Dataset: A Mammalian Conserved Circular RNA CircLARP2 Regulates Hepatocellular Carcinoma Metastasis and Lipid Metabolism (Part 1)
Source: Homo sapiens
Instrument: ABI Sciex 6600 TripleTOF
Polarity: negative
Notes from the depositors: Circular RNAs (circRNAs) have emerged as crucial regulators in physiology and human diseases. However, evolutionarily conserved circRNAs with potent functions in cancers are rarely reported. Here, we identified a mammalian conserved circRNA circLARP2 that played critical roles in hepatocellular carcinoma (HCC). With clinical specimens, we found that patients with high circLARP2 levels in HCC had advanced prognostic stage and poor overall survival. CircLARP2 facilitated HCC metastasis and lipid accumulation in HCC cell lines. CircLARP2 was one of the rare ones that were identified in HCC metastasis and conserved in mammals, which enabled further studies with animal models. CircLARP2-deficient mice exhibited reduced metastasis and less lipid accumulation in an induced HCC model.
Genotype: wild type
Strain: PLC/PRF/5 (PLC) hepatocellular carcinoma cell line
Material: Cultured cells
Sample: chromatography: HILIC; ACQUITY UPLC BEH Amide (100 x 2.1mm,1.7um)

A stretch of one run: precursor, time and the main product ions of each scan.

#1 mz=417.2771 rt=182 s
287.0481  100
221.1188  100
143.0424  100
94.0262  100

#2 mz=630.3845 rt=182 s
630.3838  100
580.3174  9
506.3137  9
492.3385  9
492.3167  19
465.2870  9
462.3033  9
355.2602  19
295.2622  9
283.2328  9
267.2405  9
267.2290  28
196.0355  9
108.9003  19

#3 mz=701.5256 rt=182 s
630.4050  25
630.3838  100
417.2314  25
168.0380  25
146.8656  50

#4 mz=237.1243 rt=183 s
195.1100  50
89.0392  25
88.0436  25
71.0090  25
66.0373  100

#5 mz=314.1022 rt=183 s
261.1266  50
258.9198  50
227.0672  50
211.1419  100
169.1326  50
130.0805  50

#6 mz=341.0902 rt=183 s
279.0251  33
266.1138  33
266.1001  33
224.9485  33
176.0734  100
164.0690  33
162.0451  33
155.0270  33
135.0454  33
130.0837  33
92.9245  33
91.0539  33
72.0118  33
46.9964  33

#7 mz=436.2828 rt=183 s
393.2251  9
375.2270  19
260.0492  9
247.9439  9
240.1385  9
239.2357  46
203.9579  9
203.9499  19
197.9683  9
196.0395  100
195.9667  19
159.9644  9
140.0068  46
78.9576  46

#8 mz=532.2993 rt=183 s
482.3010  9
480.3065  100
436.2721  50
375.2324  17
307.2781  9
307.2510  9
256.2384  4
256.2249  4
255.2317  86
242.0825  9
239.2292  4
224.0516  4
196.0434  22
196.0316  9

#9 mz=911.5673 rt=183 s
911.5564  100
532.3384  9
532.1666  9
482.3287  19
482.2979  9
480.3034  47
436.2867  9
436.2662  28
307.2781  9
307.2559  9
256.2227  9
255.2272  56
224.0705  9

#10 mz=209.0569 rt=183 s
191.0081  50
128.0420  50
128.0357  100
92.9258  100
59.0136  100

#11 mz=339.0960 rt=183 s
303.1294  25
257.1096  25
172.0451  25
130.0885  100

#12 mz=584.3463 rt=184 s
534.3372  31
526.3027  10
526.2737  10
524.2834  10
480.3125  78
478.3006  15
478.2668  10
329.2489  10
327.2327  15
309.2788  25
305.2444  15
255.2272  100
253.2131  15
242.0846  5

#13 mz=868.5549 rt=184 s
868.5530  100
832.5828  26
832.3477  4
555.3270  4
554.3209  11
554.3010  21
553.3090  4
552.3245  11
552.3047  28
552.2783  7
329.2489  7
329.2361  7
327.2225  7
284.2363  4

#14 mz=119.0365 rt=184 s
59.0158  100

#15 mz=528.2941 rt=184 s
478.2914  47
464.3206  6
331.2560  6
327.2301  25
304.2289  4
303.2346  63
283.2351  10
259.2499  4
254.2135  6
253.2175  100
242.0802  6
224.0746  6
224.0620  8
196.0374  6

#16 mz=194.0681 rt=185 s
178.0383  100

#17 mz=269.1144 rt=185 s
233.0301  100
185.0907  33
179.0785  33
94.9248  33
92.9231  67
42.9990  33
41.9987  67

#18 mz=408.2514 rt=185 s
196.0354  100
196.0275  100
195.9725  100
78.9601  50

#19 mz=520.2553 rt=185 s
463.2945  10
462.2939  100
442.3357  10
305.9640  10
295.2668  29
295.2330  10
281.2473  10
279.2409  19
279.2268  19
224.0724  10
197.9701  10
196.0374  19
140.0117  10
78.9551  10

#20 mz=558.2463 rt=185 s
508.3357  44
507.3256  4
506.3260  100
500.2924  4
500.2704  6
462.2819  4
303.2223  8
295.2571  2
283.2634  38
282.2497  6
281.2473  89
242.0758  3
224.0767  9
196.0374  2

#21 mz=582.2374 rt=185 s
582.2344  80
530.3267  60
528.3159  60
524.2672  60
508.3388  80
508.3230  60
506.3102  100
327.2427  40
327.2300  60
307.2779  40
303.2296  80
283.2586  40
283.2397  60
281.2450  60

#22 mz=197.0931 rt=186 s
162.8437  33
116.0766  100

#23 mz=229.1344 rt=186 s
91.0512  100
83.0189  100
82.0093  100

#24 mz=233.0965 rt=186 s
214.9112  33
83.0496  100
81.0425  33
81.0349  100
74.0217  33
41.9996  33

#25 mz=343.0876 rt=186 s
233.0923  19
233.0837  38
229.1340  100
137.0744  38
134.0592  19
115.0509  19
98.0218  19
91.0525  38
41.9978  19

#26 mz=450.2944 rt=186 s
450.2882  92
437.2878  100
253.2487  20
253.2197  50
203.9457  20
196.0472  20
196.0334  64
191.9315  20
159.9590  20
140.0133  30
109.0323  10
106.9370  10
80.9705  10
78.9626  30

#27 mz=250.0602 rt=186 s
82.0385  100

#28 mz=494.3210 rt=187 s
479.2964  3
478.2880  5
437.2818  6
436.2863  48
344.0931  3
282.2473  3
281.2449  100
269.2470  13
253.2151  18
224.0661  5
196.0353  6
78.9625  5

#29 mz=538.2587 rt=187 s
538.2645  18
536.2224  9
506.3100  27
480.3275  18
480.3060  36
480.2813  18
478.2972  27
462.2878  9
283.2633  18
282.2591  18
281.2520  100
255.2203  9
253.9916  9

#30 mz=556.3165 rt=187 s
507.3191  3
506.3195  100
504.3043  3
281.2449  54
224.0661  6
